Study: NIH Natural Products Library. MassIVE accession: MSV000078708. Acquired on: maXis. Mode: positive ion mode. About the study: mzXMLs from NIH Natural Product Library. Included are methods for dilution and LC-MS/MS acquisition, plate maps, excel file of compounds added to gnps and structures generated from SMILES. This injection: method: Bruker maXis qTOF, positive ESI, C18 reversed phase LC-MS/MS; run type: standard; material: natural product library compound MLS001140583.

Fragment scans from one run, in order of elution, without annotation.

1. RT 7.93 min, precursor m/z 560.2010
| m/z | интенсивность |
| :--- | :--- |
| 179.069 | 1000 |
| 151.077 | 833 |
| 558.382 | 711 |
| 197.080 | 570 |
| 391.200 | 539 |
| 446.256 | 481 |
| 448.260 | 449 |
| 253.735 | 378 |
| 300.158 | 378 |
| 121.067 | 327 |
| 215.119 | 314 |
| 503.329 | 308 |
| 541.327 | 308 |
| 163.109 | 289 |
| 184.894 | 289 |
| 558.581 | 282 |
| 446.229 | 276 |
| 447.252 | 276 |
| 439.075 | 269 |
| 133.064 | 263 |
| 152.079 | 263 |
| 105.069 | 256 |

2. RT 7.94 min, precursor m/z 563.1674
| m/z | интенсивность |
| :--- | :--- |
| 179.070 | 1000 |
| 158.964 | 746 |
| 181.123 | 636 |
| 133.068 | 624 |
| 197.080 | 578 |
| 151.074 | 538 |
| 561.381 | 492 |
| 448.270 | 410 |
| 451.226 | 301 |
| 560.385 | 301 |
| 153.088 | 289 |
| 245.089 | 283 |
| 236.117 | 272 |
| 134.065 | 266 |
| 451.259 | 266 |
| 371.166 | 260 |
| 282.276 | 254 |
| 198.093 | 249 |
| 237.911 | 249 |
| 239.085 | 249 |
| 298.361 | 249 |
| 339.105 | 249 |

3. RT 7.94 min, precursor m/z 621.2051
| m/z | интенсивность |
| :--- | :--- |
| 537.374 | 1000 |
| 192.077 | 708 |
| 514.382 | 688 |
| 411.145 | 615 |
| 309.328 | 594 |
| 139.000 | 573 |
| 377.219 | 510 |
| 425.228 | 510 |
| 221.098 | 489 |
| 619.367 | 489 |
| 311.283 | 469 |
| 163.078 | 458 |
| 563.390 | 458 |
| 216.131 | 437 |
| 240.961 | 437 |
| 352.810 | 437 |
| 457.311 | 437 |
| 503.307 | 437 |
| 537.435 | 437 |
| 617.869 | 437 |
| 242.953 | 427 |
| 411.195 | 427 |

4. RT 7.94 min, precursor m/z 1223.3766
| m/z | интенсивность |
| :--- | :--- |
| 577.332 | 1000 |
| 579.332 | 604 |
| 578.335 | 420 |
| 409.148 | 374 |
| 709.383 | 219 |
| 580.327 | 202 |
| 710.380 | 193 |
| 411.147 | 140 |
| 711.368 | 134 |
| 578.404 | 112 |
| 712.392 | 110 |
| 581.363 | 105 |
| 240.961 | 89 |
| 428.283 | 71 |
| 364.870 | 65 |
| 443.989 | 65 |
| 241.963 | 64 |
| 375.716 | 64 |
| 410.146 | 61 |
| 359.888 | 60 |
| 207.892 | 59 |
| 814.808 | 59 |

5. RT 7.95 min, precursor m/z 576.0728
| m/z | интенсивность |
| :--- | :--- |
| 535.236 | 1000 |
| 519.208 | 740 |
| 537.237 | 659 |
| 536.237 | 417 |
| 332.055 | 413 |
| 520.208 | 359 |
| 521.209 | 336 |
| 224.951 | 287 |
| 345.169 | 247 |
| 572.849 | 247 |
| 411.150 | 242 |
| 331.044 | 238 |
| 269.138 | 233 |
| 538.233 | 229 |
| 193.016 | 224 |
| 218.746 | 220 |
| 574.353 | 220 |
| 219.061 | 215 |
| 263.090 | 215 |
| 404.190 | 215 |
| 258.981 | 211 |
| 175.952 | 206 |

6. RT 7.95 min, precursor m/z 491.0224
| m/z | интенсивность |
| :--- | :--- |
| 364.083 | 1000 |
| 333.065 | 979 |
| 387.085 | 626 |
| 334.077 | 619 |
| 409.102 | 554 |
| 401.119 | 482 |
| 335.073 | 439 |
| 372.080 | 439 |
| 332.068 | 410 |
| 349.048 | 403 |
| 352.076 | 396 |
| 229.061 | 388 |
| 366.095 | 381 |
| 392.086 | 381 |
| 428.666 | 381 |
| 215.134 | 374 |
| 258.082 | 367 |
| 341.063 | 367 |
| 371.086 | 367 |
| 291.063 | 360 |
| 390.128 | 360 |
| 489.315 | 360 |

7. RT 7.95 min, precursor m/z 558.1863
| m/z | интенсивность |
| :--- | :--- |
| 446.252 | 1000 |
| 448.253 | 956 |
| 184.894 | 898 |
| 213.875 | 840 |
| 500.355 | 840 |
| 399.260 | 826 |
| 181.120 | 812 |
| 281.294 | 797 |
| 281.119 | 768 |
| 335.134 | 739 |
| 372.177 | 725 |
| 129.070 | 710 |
| 311.768 | 695 |
| 501.391 | 695 |
| 143.096 | 681 |
| 252.122 | 681 |
| 199.131 | 667 |
| 337.733 | 652 |
| 554.872 | 637 |
| 207.132 | 609 |
| 502.303 | 609 |
| 391.180 | 594 |

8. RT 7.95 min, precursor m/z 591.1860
| m/z | интенсивность |
| :--- | :--- |
| 588.408 | 1000 |
| 480.260 | 611 |
| 479.260 | 500 |
| 587.419 | 500 |
| 350.112 | 482 |
| 408.415 | 482 |
| 573.169 | 482 |
| 327.188 | 463 |
| 503.338 | 463 |
| 554.849 | 454 |
| 439.430 | 426 |
| 451.414 | 426 |
| 252.882 | 407 |
| 240.953 | 398 |
| 555.195 | 398 |
| 329.254 | 389 |
| 551.352 | 380 |
| 184.890 | 370 |
| 588.889 | 370 |
| 589.421 | 361 |
| 349.189 | 343 |
| 367.125 | 343 |

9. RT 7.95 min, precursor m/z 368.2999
| m/z | интенсивность |
| :--- | :--- |
| 286.002 | 1000 |
| 324.335 | 857 |
| 217.106 | 840 |
| 148.052 | 785 |
| 325.329 | 660 |
| 124.943 | 625 |
| 216.139 | 607 |
| 184.891 | 589 |
| 283.255 | 554 |
| 216.927 | 535 |
| 365.163 | 535 |
| 208.173 | 500 |
| 358.926 | 339 |
| 297.809 | 89 |

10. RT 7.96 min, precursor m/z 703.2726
| m/z | интенсивность |
| :--- | :--- |
| 591.386 | 1000 |
| 479.262 | 969 |
| 620.407 | 752 |
| 592.380 | 649 |
| 592.202 | 639 |
| 665.464 | 639 |
| 339.198 | 546 |
| 700.275 | 515 |
| 461.250 | 505 |
| 599.416 | 505 |
| 480.272 | 474 |
| 233.878 | 464 |
| 659.500 | 464 |
| 593.399 | 453 |
| 678.350 | 453 |
| 701.465 | 453 |
| 491.190 | 443 |
| 306.104 | 433 |
| 329.245 | 433 |
| 367.134 | 433 |
| 537.347 | 433 |
| 591.437 | 433 |

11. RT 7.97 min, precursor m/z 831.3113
| m/z | интенсивность |
| :--- | :--- |
| 828.565 | 1000 |
| 719.473 | 679 |
| 607.340 | 500 |
| 770.555 | 440 |
| 645.401 | 413 |
| 295.119 | 393 |
| 277.106 | 373 |
| 608.348 | 357 |
| 829.568 | 325 |
| 267.091 | 314 |
| 656.418 | 309 |
| 720.483 | 306 |
| 721.450 | 306 |
| 285.100 | 290 |
| 209.082 | 278 |
| 771.502 | 242 |
| 659.431 | 238 |
| 334.154 | 230 |
| 392.878 | 230 |
| 284.079 | 218 |
| 589.341 | 214 |
| 770.526 | 214 |

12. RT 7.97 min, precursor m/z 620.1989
| m/z | интенсивность |
| :--- | :--- |
| 617.468 | 1000 |
| 179.068 | 652 |
| 240.960 | 652 |
| 537.391 | 619 |
| 618.452 | 609 |
| 455.958 | 598 |
| 131.058 | 587 |
| 616.568 | 587 |
| 152.812 | 565 |
| 557.458 | 555 |
| 284.136 | 522 |
| 349.193 | 522 |
| 411.143 | 522 |
| 152.067 | 511 |
| 234.137 | 511 |
| 197.116 | 489 |
| 340.357 | 489 |
| 141.941 | 478 |
| 155.066 | 478 |
| 236.170 | 478 |
| 144.071 | 467 |
| 345.191 | 467 |
